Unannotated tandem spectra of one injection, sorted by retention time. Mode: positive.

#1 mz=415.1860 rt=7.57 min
m/z: 116.0527 117.0520 172.1119 172.1317 214.1292 222.0741 232.1366 245.1911 315.1941 347.2346
rel_int: 100.0 53.6 64.9 48.5 62.9 36.1 39.2 34.0 44.3 46.4

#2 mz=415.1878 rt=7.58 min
m/z: 113.0577 116.0512 132.0842 205.0445 243.0621 268.1079 273.1469 325.1584 354.3394 415.1881
rel_int: 51.9 100.0 53.8 42.5 43.4 44.3 45.3 31.1 30.2 34.9

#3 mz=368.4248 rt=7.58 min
m/z: 95.0749 109.0558 123.1237 156.0759 184.8779 192.1935 210.0855 324.3171 363.0431 368.4247
rel_int: 8.6 9.5 8.6 7.3 9.0 8.4 7.0 7.2 7.3 100.0

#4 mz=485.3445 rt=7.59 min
m/z: 95.0807 164.9359 173.1514 244.8856 250.0832 276.2676 311.1610 329.2809 339.1742 485.3476
rel_int: 24.2 25.3 21.7 20.1 20.6 23.2 22.2 26.3 24.7 100.0

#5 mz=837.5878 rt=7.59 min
m/z: 123.1171 158.9636 216.9254 409.2841 463.1878 496.2882 499.0855 592.7603 653.7750 837.5889
rel_int: 31.9 38.5 33.3 35.5 39.3 34.1 34.8 36.3 33.3 100.0

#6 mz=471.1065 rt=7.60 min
m/z: 116.0494 128.1442 172.1172 180.1642 231.0914 239.9245 275.9700 329.3025 431.3165 468.8335
rel_int: 71.0 82.6 100.0 78.2 68.1 76.8 65.2 63.8 68.1 79.7

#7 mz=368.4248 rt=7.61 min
m/z: 116.0527 147.9635 170.1292 180.9102 247.1331 259.1852 292.0619 311.1537 351.1580 368.4237
rel_int: 12.9 13.5 11.1 13.8 11.7 13.8 12.0 15.6 12.6 100.0

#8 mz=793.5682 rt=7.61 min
m/z: 130.1573 230.9884 286.9449 300.9189 302.9232 314.8334 411.3157 485.8349 507.1188 758.8971
rel_int: 100.0 87.5 92.9 82.2 84.0 82.2 89.3 85.7 82.2 84.0

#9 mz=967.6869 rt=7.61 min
m/z: 135.0074 242.9023 314.9888 333.0910 362.9214 371.1692 407.8918 660.7190 682.5317 967.6846
rel_int: 11.7 13.0 13.8 12.2 11.7 13.3 12.5 12.2 11.0 100.0

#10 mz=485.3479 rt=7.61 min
m/z: 216.1550 231.0973 331.2917 340.1754 341.2297 342.2452 343.0963 352.9318 442.3061 485.3447
rel_int: 22.6 28.8 21.5 22.6 23.7 22.6 23.2 21.5 22.6 100.0

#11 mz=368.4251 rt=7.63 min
m/z: 123.0065 158.0463 176.0073 211.1193 260.1248 264.7290 286.1598 303.8106 324.3188 368.4234
rel_int: 10.9 12.2 12.2 12.8 10.9 15.8 11.8 10.5 12.8 100.0

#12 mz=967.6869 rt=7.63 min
m/z: 158.9634 252.8763 303.1172 311.2870 330.9874 437.1931 551.3743 609.7919 938.1776 967.6889
rel_int: 10.0 11.1 12.1 9.7 13.3 12.8 10.2 11.1 10.4 100.0

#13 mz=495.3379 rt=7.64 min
m/z: 148.9141 204.0906 271.3208 358.1030 392.1918 471.2883 493.2750 493.3125 493.4392 495.3419
rel_int: 16.5 13.2 13.2 11.9 15.8 12.3 16.8 19.7 12.6 100.0

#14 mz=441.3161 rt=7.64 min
m/z: 123.0705 171.0677 287.1573 294.0994 324.2256 341.2269 359.2037 359.2508 368.1192 371.1629
rel_int: 45.5 58.4 58.4 75.3 100.0 54.5 59.7 77.9 46.8 59.7

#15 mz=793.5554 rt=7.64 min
m/z: 109.8428 187.0327 323.2408 379.2874 423.2441 435.3224 516.8254 524.1223 762.4650 793.5600
rel_int: 39.1 46.1 43.5 42.6 37.4 41.7 43.5 45.2 38.3 100.0

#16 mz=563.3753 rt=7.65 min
m/z: 95.0845 158.9710 184.9778 282.2847 310.3291 415.2201 542.9755 561.3315 561.3896 563.3743
rel_int: 31.5 26.0 27.4 27.4 33.6 26.0 28.1 29.4 37.0 100.0

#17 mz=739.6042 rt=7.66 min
m/z: 200.8635 301.8572 312.2923 378.1460 381.2984 382.3021 383.2957 385.2370 386.2371 737.4999
rel_int: 4.0 5.0 4.1 4.5 100.0 36.6 8.3 14.8 4.3 11.0

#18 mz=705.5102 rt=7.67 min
m/z: 130.9428 141.0234 158.9658 179.0757 201.0737 242.9178 343.1295 701.8643 702.5394 705.5160
rel_int: 7.6 9.0 8.5 10.1 7.7 8.3 8.6 7.9 8.8 100.0

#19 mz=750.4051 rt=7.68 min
m/z: 333.0489 637.2742 653.3010 693.3539 694.3474 695.3545 709.3800 710.3904 711.3835 712.3872
rel_int: 6.5 6.0 6.8 17.5 19.2 16.9 100.0 49.2 42.9 39.8

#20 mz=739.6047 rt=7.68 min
m/z: 130.9952 158.9585 228.2408 247.0559 292.8890 358.2952 381.2992 382.3083 385.1663 737.5015
rel_int: 17.1 17.4 19.4 21.7 22.9 17.4 100.0 35.3 24.4 50.0

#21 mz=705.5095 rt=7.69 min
m/z: 209.1344 226.9451 265.9611 277.9970 337.3107 672.9305 693.9195 701.9592 703.9222 705.5168
rel_int: 27.2 22.3 21.8 24.3 21.8 32.2 21.3 21.3 22.3 100.0

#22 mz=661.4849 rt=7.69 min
m/z: 158.9660 195.1071 285.8132 301.1501 424.2193 461.3174 533.3258 576.9817 638.0383 661.4870
rel_int: 7.2 6.9 7.8 7.8 6.8 6.8 7.2 9.7 7.4 100.0

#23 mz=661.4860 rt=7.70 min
m/z: 184.8876 217.0747 226.9436 283.1476 383.1589 414.4821 568.3130 618.3638 659.5885 661.4882
rel_int: 16.4 11.1 12.0 11.1 10.5 10.9 11.7 10.5 11.1 100.0

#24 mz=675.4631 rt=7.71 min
m/z: 130.0946 135.0073 184.8911 363.2398 381.3184 399.2312 415.2281 447.2979 654.1762 675.4585
rel_int: 15.7 16.9 18.2 13.2 13.5 12.5 13.8 12.2 16.3 100.0

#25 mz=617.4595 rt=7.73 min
m/z: 120.9928 139.0332 160.0015 171.0104 184.8908 186.0812 455.2542 584.3964 615.7238 617.4601
rel_int: 9.6 11.4 10.0 9.6 10.0 10.8 10.0 10.0 11.4 100.0

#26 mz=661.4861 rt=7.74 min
m/z: 226.9526 322.8616 335.9303 446.6910 471.3618 553.3441 601.3237 625.2277 627.9330 661.4891
rel_int: 40.6 26.9 29.2 25.7 29.2 25.7 34.9 25.7 30.9 100.0

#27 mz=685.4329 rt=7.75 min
m/z: 197.9671 284.2708 297.2787 392.2274 408.7967 436.6565 549.3433 650.6230 683.4337 685.4316
rel_int: 13.8 17.7 15.3 14.3 14.6 14.3 14.3 14.8 25.7 100.0

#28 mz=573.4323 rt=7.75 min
m/z: 103.0608 125.0970 281.9433 287.1439 301.0520 301.2074 490.3393 553.6809 571.3350 573.4341
rel_int: 14.6 16.4 12.0 12.2 14.0 12.2 13.5 13.0 13.0 100.0

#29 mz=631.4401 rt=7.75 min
m/z: 155.0679 169.9968 189.0934 209.0797 251.0922 262.1060 295.1825 373.2811 575.3573 631.4421
rel_int: 12.7 15.6 13.0 11.9 23.0 16.1 14.0 13.0 15.6 100.0

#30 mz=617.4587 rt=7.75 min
m/z: 143.8620 176.9142 255.1444 437.2265 463.1788 501.9392 568.0381 573.3777 615.3942 617.4619
rel_int: 78.3 71.1 80.7 69.9 63.9 67.5 75.9 68.7 100.0 83.2

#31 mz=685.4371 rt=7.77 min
m/z: 131.1046 272.9428 297.2741 357.2035 618.8740 625.3674 682.4382 682.4745 683.4244 685.4321
rel_int: 11.9 12.2 12.2 17.2 12.2 13.9 12.2 13.3 15.0 100.0

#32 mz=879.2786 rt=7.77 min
m/z: 116.0522 128.1421 172.1156 173.1196 286.0356 471.1058 472.1089 473.1022 474.1042 475.0983
rel_int: 14.0 5.9 51.3 7.0 6.6 100.0 28.8 58.6 10.2 6.2

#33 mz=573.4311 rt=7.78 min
m/z: 110.9554 129.9902 184.8912 283.9153 288.9105 401.2423 461.3203 532.2968 553.6763 573.4363
rel_int: 18.1 18.9 17.4 20.4 19.3 17.7 18.9 20.4 23.4 100.0

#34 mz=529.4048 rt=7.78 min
m/z: 120.0206 125.9377 172.1054 190.0554 269.8345 283.2516 406.7590 486.2079 527.3436 529.4049
rel_int: 9.7 10.9 10.1 10.5 12.3 13.3 9.7 10.1 10.5 100.0

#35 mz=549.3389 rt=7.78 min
m/z: 161.0596 173.0545 185.0834 225.0779 425.8401 489.3077 490.3112 524.6421 546.3820 549.3430
rel_int: 72.7 61.6 54.5 86.9 61.6 100.0 97.0 56.5 59.6 89.9

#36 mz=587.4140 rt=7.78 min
m/z: 130.9929 297.2859 336.1906 476.4052 527.9616 555.3730 583.8888 584.3629 584.8831 587.4140
rel_int: 12.4 12.4 13.6 10.5 10.7 10.7 11.9 13.9 15.3 100.0

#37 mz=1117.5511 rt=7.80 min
m/z: 116.0539 117.0545 172.1146 174.1099 286.0362 471.1066 472.1053 473.1038 474.1045 475.1009
rel_int: 23.9 4.4 38.0 5.6 6.9 100.0 24.4 49.3 14.5 10.0

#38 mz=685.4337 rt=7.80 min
m/z: 130.9473 193.0856 282.1071 283.2650 300.0755 381.8045 621.4265 649.8820 652.8942 685.4379
rel_int: 12.7 9.3 10.0 12.7 10.6 12.7 12.0 10.2 12.9 100.0

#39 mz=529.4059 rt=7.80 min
m/z: 133.0626 140.1525 212.9916 390.7781 419.2368 463.2388 472.3519 527.2404 527.3489 529.4065
rel_int: 14.6 18.0 21.4 21.1 16.0 19.4 16.3 16.0 15.0 100.0

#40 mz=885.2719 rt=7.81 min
m/z: 116.0523 172.1157 173.1214 174.1132 471.1061 472.1089 473.1029 474.1035 475.1015 476.1030
rel_int: 20.7 55.0 10.6 7.5 23.5 16.1 100.0 42.8 46.9 8.3

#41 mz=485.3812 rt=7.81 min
m/z: 129.9857 131.0703 155.1026 160.0746 183.0527 226.9557 252.1014 423.3588 483.2587 485.3808
rel_int: 8.0 9.4 7.8 9.2 8.0 8.6 7.0 11.0 7.0 100.0

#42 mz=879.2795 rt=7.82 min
m/z: 116.0527 128.1434 172.1150 173.1165 286.0373 471.1053 472.1078 473.1035 474.1023 475.0981
rel_int: 20.0 4.9 49.3 9.7 7.6 100.0 20.9 52.1 11.3 6.9

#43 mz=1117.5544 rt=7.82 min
m/z: 116.0537 128.1436 172.1138 268.0263 286.0306 471.1052 472.1072 473.1039 474.1052 475.1018
rel_int: 21.1 8.1 35.0 6.0 7.5 100.0 31.1 68.8 15.8 12.5

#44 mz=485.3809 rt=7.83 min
m/z: 175.1316 206.9678 286.1832 438.3172 441.2891 442.1591 443.2396 482.8209 483.7704 485.3779
rel_int: 13.8 14.4 11.7 12.3 13.8 13.2 13.2 16.7 13.2 100.0

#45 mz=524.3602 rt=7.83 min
m/z: 141.0445 179.0702 247.1360 278.1029 278.8270 341.2404 402.4788 480.4359 521.3052 524.3603
rel_int: 10.8 8.8 8.8 9.8 9.8 9.4 10.6 10.4 11.2 100.0

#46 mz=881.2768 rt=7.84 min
m/z: 116.0522 172.1163 173.1170 286.0327 471.1060 472.1147 473.1010 474.1030 475.0955 476.1062
rel_int: 16.5 61.7 6.1 10.4 100.0 30.8 79.0 19.3 12.3 6.7

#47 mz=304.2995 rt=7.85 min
m/z: 156.8899 158.1965 168.9785 191.9037 212.2315 213.2415 275.9367 283.8750 289.1338 302.2689
rel_int: 29.0 58.1 41.9 39.8 100.0 41.9 18.3 37.6 48.4 34.4

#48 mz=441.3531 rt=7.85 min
m/z: 107.9734 123.1214 137.0642 171.1172 181.0462 208.9646 212.1066 438.2176 438.5009 441.3538
rel_int: 19.1 20.6 15.2 22.2 21.8 19.5 17.9 17.9 15.6 100.0

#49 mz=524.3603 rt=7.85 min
m/z: 142.0534 184.8893 233.9045 344.7425 456.3336 490.3111 515.3380 515.7809 522.5975 524.3615
rel_int: 9.8 8.6 8.4 11.3 8.1 10.2 8.1 10.7 17.1 100.0

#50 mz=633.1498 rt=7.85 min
m/z: 183.0959 187.0273 211.0036 224.0625 226.9465 285.0062 364.1851 562.8841 631.4365 633.1537
rel_int: 35.9 34.0 34.6 33.3 60.1 34.6 33.3 35.9 43.8 100.0

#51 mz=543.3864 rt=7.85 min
m/z: 150.1407 184.0532 200.8620 255.2302 267.0333 371.1669 494.1794 498.3472 541.3675 543.3873
rel_int: 18.2 18.2 18.6 18.6 19.9 21.6 22.1 18.6 21.2 100.0

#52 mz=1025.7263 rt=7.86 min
m/z: 257.1129 269.8672 282.7192 304.3660 305.1048 368.4172 465.9157 573.3159 617.4488 1025.7252
rel_int: 17.5 16.6 16.9 18.5 16.6 16.2 16.6 17.5 16.9 100.0

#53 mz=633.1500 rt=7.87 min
m/z: 254.1028 266.1527 357.0717 512.9418 520.3652 630.3829 631.1345 631.4037 631.4435 633.1527
rel_int: 13.1 12.8 16.6 13.1 13.6 14.2 13.9 24.6 13.9 100.0

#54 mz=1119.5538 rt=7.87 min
m/z: 116.0514 172.1152 267.1017 286.0372 288.0384 471.1043 472.1084 473.1022 474.1038 475.0985
rel_int: 7.5 29.4 6.2 5.9 8.8 100.0 27.0 59.8 17.9 6.9

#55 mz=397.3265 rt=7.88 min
m/z: 127.1422 184.9833 216.8755 257.0939 311.2837 337.1646 339.2217 395.2053 395.3398 397.3238
rel_int: 16.7 20.0 23.3 16.0 16.7 19.3 40.7 16.7 21.3 100.0

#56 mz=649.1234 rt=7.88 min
m/z: 115.9798 127.8389 147.0836 203.0343 226.9500 274.1411 296.8571 478.2752 562.3933 647.4645
rel_int: 52.2 60.9 58.7 56.5 52.2 56.5 53.3 55.5 82.6 100.0

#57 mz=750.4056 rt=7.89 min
m/z: 487.1823 653.3168 655.3130 693.3481 694.3545 695.3438 709.3811 710.3831 711.3826 712.3826
rel_int: 5.7 8.1 5.5 29.9 19.8 20.1 100.0 56.2 64.4 22.0

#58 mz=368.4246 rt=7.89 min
m/z: 196.1650 203.0088 211.1512 212.2400 223.2231 292.3614 296.8640 297.7047 310.3082 368.4255
rel_int: 8.1 11.7 8.3 10.8 14.4 10.4 9.0 9.2 10.4 100.0

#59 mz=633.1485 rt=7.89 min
m/z: 132.9915 139.0332 226.9523 270.9243 340.8585 432.8511 555.3073 593.3851 598.3886 633.1571
rel_int: 21.4 26.4 37.3 21.8 22.3 22.7 26.8 23.6 24.1 100.0

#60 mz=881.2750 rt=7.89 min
m/z: 116.0527 172.1151 173.1174 174.1087 471.1023 472.1068 473.1051 474.1107 475.1000 710.3635
rel_int: 20.3 60.7 15.2 11.8 75.2 35.7 100.0 23.0 13.2 14.5

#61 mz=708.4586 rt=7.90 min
m/z: 190.1679 300.8967 305.9654 345.1640 371.1636 392.7559 579.9737 705.4069 705.4891 708.4600
rel_int: 9.9 10.9 9.7 9.7 12.7 9.3 10.9 9.5 10.1 100.0

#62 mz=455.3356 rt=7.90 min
m/z: 145.0438 216.9194 232.0453 233.1533 350.9827 355.2839 365.7518 380.3165 385.1800 453.5149
rel_int: 88.3 80.0 73.3 100.0 71.6 73.3 70.0 71.6 80.0 73.3

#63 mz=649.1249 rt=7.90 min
m/z: 147.1198 158.9685 347.1757 413.2677 441.2686 475.1028 587.3498 601.6901 647.3303 647.4415
rel_int: 67.5 63.7 63.7 58.8 86.2 58.8 57.5 63.7 100.0 97.5

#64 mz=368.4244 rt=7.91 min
m/z: 126.8261 130.0652 150.0092 184.8860 213.1313 253.8460 283.2753 324.2439 335.3946 368.4240
rel_int: 8.3 8.3 7.9 7.9 10.0 7.4 8.3 9.7 7.6 100.0

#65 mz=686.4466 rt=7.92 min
m/z: 200.8735 327.0778 549.6611 599.3883 636.3055 664.6391 683.4425 684.1556 684.8585 686.4478
rel_int: 6.4 6.2 6.8 6.3 6.7 7.5 7.7 5.9 6.7 100.0

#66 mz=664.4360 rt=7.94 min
m/z: 226.9452 226.9678 283.2613 304.8976 311.2973 367.1158 385.2465 392.1921 397.1822 664.4352
rel_int: 11.0 10.6 12.1 9.2 23.6 8.5 8.8 8.5 9.8 100.0

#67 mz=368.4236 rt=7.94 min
m/z: 157.8288 180.2336 195.0404 220.9127 240.1926 269.0798 279.1897 324.3205 335.1139 368.4257
rel_int: 11.6 14.3 12.2 14.3 11.6 12.2 13.3 13.6 11.9 100.0

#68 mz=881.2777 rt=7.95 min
m/z: 116.0513 152.8453 172.1157 290.0179 357.1359 471.1038 472.1116 473.1036 475.1006 686.4530
rel_int: 38.1 17.5 41.3 16.5 26.7 100.0 22.2 46.0 28.6 18.1

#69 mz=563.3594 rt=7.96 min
m/z: 151.0779 179.0704 184.8912 197.0820 469.2514 503.3387 528.6159 555.6030 561.3172 561.3889
rel_int: 96.4 64.5 57.2 100.0 46.4 52.9 42.0 43.5 47.8 75.3

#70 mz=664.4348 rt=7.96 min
m/z: 133.0833 200.8649 270.9801 283.2617 311.2935 410.4686 560.7426 661.3729 661.4550 664.4352
rel_int: 9.4 9.4 10.9 18.0 17.7 10.2 10.3 9.1 12.5 100.0

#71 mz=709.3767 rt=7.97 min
m/z: 119.0587 123.1192 251.0692 252.8827 339.3280 403.2023 642.4272 664.9387 706.3801 707.4674
rel_int: 68.1 82.0 75.0 66.7 66.7 66.7 83.4 66.7 100.0 80.6

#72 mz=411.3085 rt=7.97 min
m/z: 165.0586 174.1297 194.1297 259.2654 324.3226 337.0769 363.2553 371.1656 384.7895 411.3092
rel_int: 33.8 36.8 37.5 30.2 40.4 26.5 34.6 60.3 26.5 100.0

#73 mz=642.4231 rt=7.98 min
m/z: 121.0805 177.1236 244.1325 283.2658 311.3042 376.7774 555.9974 605.6956 638.6926 642.4211
rel_int: 4.8 4.5 4.6 13.2 4.2 4.4 4.7 4.5 4.7 100.0

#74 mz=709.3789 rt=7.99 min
m/z: 149.9629 158.9586 285.8370 331.1580 333.2366 529.8296 665.4758 707.4129 707.4774 709.3894
rel_int: 50.0 39.5 38.7 53.2 39.5 39.5 43.6 54.1 100.0 69.3

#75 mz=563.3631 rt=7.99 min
m/z: 135.0792 151.9731 179.0726 184.8941 197.0861 226.9510 310.3203 343.1446 542.9761 561.3890
rel_int: 42.2 40.5 57.0 40.5 59.5 66.1 65.3 41.3 53.7 100.0

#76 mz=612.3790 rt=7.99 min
m/z: 221.0874 239.0969 283.2619 329.2425 340.2087 372.1633 609.3441 609.3766 610.3464 612.3809
rel_int: 50.4 48.9 67.9 100.0 48.9 67.9 65.6 49.6 71.0 61.8

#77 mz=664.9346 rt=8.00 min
m/z: 283.2651 310.8556 311.2978 312.2993 497.2775 551.3251 598.4337 661.3645 662.3498 664.9418
rel_int: 47.6 40.0 44.1 52.4 42.1 51.7 46.2 48.3 44.1 100.0

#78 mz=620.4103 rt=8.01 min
m/z: 271.0719 310.2943 325.2840 383.3581 390.3222 463.3377 527.9756 617.4233 618.4720 620.4122
rel_int: 4.5 4.5 4.8 4.5 4.5 5.4 5.1 4.7 5.1 100.0

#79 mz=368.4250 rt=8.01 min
m/z: 96.0867 129.0525 181.1674 228.2650 282.2885 292.2628 315.1374 324.3191 325.3235 368.4232
rel_int: 22.9 27.1 28.1 24.0 20.8 28.6 21.4 26.0 19.8 100.0

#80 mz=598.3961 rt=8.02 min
m/z: 122.8808 165.0484 167.9943 178.1129 439.2768 572.6636 595.3603 596.1522 596.2396 598.3983
rel_int: 3.8 4.0 3.7 3.5 3.5 4.9 7.5 4.1 3.6 100.0

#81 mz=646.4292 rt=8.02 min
m/z: 189.1315 223.1006 234.1444 414.2632 586.4166 587.4217 642.9231 643.4189 643.9368 646.4302
rel_int: 24.0 65.8 24.7 26.2 34.9 23.3 42.9 43.3 25.5 100.0

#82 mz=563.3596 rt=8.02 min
m/z: 179.0714 197.0786 218.1216 254.1347 388.2447 448.2726 500.3703 560.3801 561.3927 563.3680
rel_int: 18.4 25.0 17.2 24.2 15.1 18.0 17.6 24.9 29.9 100.0

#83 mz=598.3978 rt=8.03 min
m/z: 144.0794 228.1056 411.9376 509.0858 542.6418 552.3401 594.8890 595.7874 596.4157 598.3969
rel_int: 4.1 2.9 3.1 3.1 2.9 3.1 2.9 4.0 4.6 100.0

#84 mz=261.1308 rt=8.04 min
m/z: 105.0362 108.0810 160.0771 178.0757 185.0672 185.1268 200.0645 202.0505 245.1347 261.1306
rel_int: 58.5 44.7 48.9 45.8 50.0 44.7 42.6 98.9 53.2 100.0

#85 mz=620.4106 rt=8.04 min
m/z: 167.9478 178.9825 240.9643 255.1540 480.8379 569.0634 576.3875 618.3321 618.6314 620.4130
rel_int: 17.9 16.3 16.0 17.9 20.2 15.6 18.9 27.7 16.0 100.0

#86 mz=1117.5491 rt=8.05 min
m/z: 116.0508 172.1157 268.0280 286.0403 471.1053 472.1084 473.1029 474.1025 475.0998 1115.7576
rel_int: 7.9 43.5 9.4 6.8 100.0 22.1 45.3 16.9 10.2 7.4

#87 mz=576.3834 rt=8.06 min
m/z: 123.0948 142.9658 144.0745 289.1135 320.3987 490.5623 557.6500 573.7639 574.3876 576.3817
rel_int: 3.8 3.8 3.3 3.5 3.4 4.4 3.6 3.7 5.8 100.0

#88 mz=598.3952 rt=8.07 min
m/z: 159.1191 199.0972 251.1101 311.2906 364.2041 505.3444 520.8695 595.3682 596.6280 598.3950
rel_int: 18.3 18.6 18.6 19.2 17.6 27.2 21.5 23.7 17.9 100.0

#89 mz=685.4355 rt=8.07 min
m/z: 173.0780 320.8727 615.3634 620.4147 651.8978 654.8536 676.8445 682.9008 683.4535 685.4359
rel_int: 13.0 14.4 15.4 13.3 13.3 13.8 14.9 14.6 24.0 100.0

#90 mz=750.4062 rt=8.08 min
m/z: 487.1796 653.3179 693.3497 694.3519 695.3499 696.3522 709.3810 710.3838 711.3805 712.3826
rel_int: 3.7 4.2 19.6 8.3 9.7 4.1 100.0 41.4 52.0 19.6

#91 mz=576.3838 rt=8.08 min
m/z: 244.1696 307.1154 423.3262 528.2773 573.4384 574.1741 574.3579 574.4368 574.7037 576.3816
rel_int: 8.9 9.1 9.6 8.1 10.0 8.3 10.5 8.6 9.7 100.0

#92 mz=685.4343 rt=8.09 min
m/z: 147.1150 195.1071 203.0712 311.2886 465.3017 533.8685 575.3575 683.4100 683.4814 685.4373
rel_int: 10.8 13.0 14.4 18.9 11.5 10.6 11.0 12.4 13.5 100.0

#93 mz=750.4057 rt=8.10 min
m/z: 653.3202 693.3502 694.3536 695.3527 696.3499 709.3820 710.3849 711.3805 712.3817 713.3857
rel_int: 6.6 26.0 12.8 12.2 5.3 100.0 49.9 53.0 19.6 4.0

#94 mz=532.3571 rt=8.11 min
m/z: 158.9661 200.8593 218.7643 357.1999 363.2591 395.7278 485.3351 495.3098 530.4056 532.3586
rel_int: 9.9 7.5 7.8 8.5 7.6 7.1 7.6 10.1 12.9 100.0

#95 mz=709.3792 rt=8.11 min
m/z: 173.1358 226.9528 391.8848 513.2710 532.3679 536.0599 554.8527 706.4985 707.5550 709.3895
rel_int: 33.5 41.8 31.6 39.9 73.4 31.6 33.5 32.9 35.4 100.0

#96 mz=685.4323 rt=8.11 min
m/z: 184.8940 413.2355 413.2759 435.2106 521.8287 532.3638 648.8680 652.8896 683.4214 685.4354
rel_int: 28.3 24.1 30.2 24.5 24.1 46.2 30.2 24.1 35.4 100.0

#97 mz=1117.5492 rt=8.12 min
m/z: 116.0524 128.1453 172.1155 173.1182 288.0357 471.1057 472.1066 473.1028 474.1066 1115.8130
rel_int: 17.9 9.8 36.7 8.4 9.3 100.0 33.6 63.6 10.4 10.7

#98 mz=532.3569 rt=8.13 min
m/z: 129.8812 203.9711 218.0816 221.1344 318.8044 393.2961 495.2935 513.2974 530.3786 532.3577
rel_int: 21.4 13.6 14.5 14.5 14.5 14.5 17.0 13.9 15.6 100.0

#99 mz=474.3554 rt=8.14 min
m/z: 116.0541 118.0509 122.9866 172.1157 174.1299 205.1125 361.2207 414.2471 469.2077 474.3553
rel_int: 78.5 48.8 41.3 100.0 48.8 41.3 40.5 40.5 54.5 64.5

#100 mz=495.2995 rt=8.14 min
m/z: 109.0806 135.0397 150.9196 185.1239 196.0895 323.2101 417.5023 469.2509 493.3139 495.3069
rel_int: 23.6 23.2 18.1 19.2 19.6 20.7 22.1 18.4 24.4 100.0

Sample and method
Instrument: maXis
Study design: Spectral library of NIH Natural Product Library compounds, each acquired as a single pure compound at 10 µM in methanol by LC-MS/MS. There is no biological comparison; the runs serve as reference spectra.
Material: natural product library compound MLS001162662
Run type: standard
Method: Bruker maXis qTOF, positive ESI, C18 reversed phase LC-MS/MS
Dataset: NIH Natural Products Library
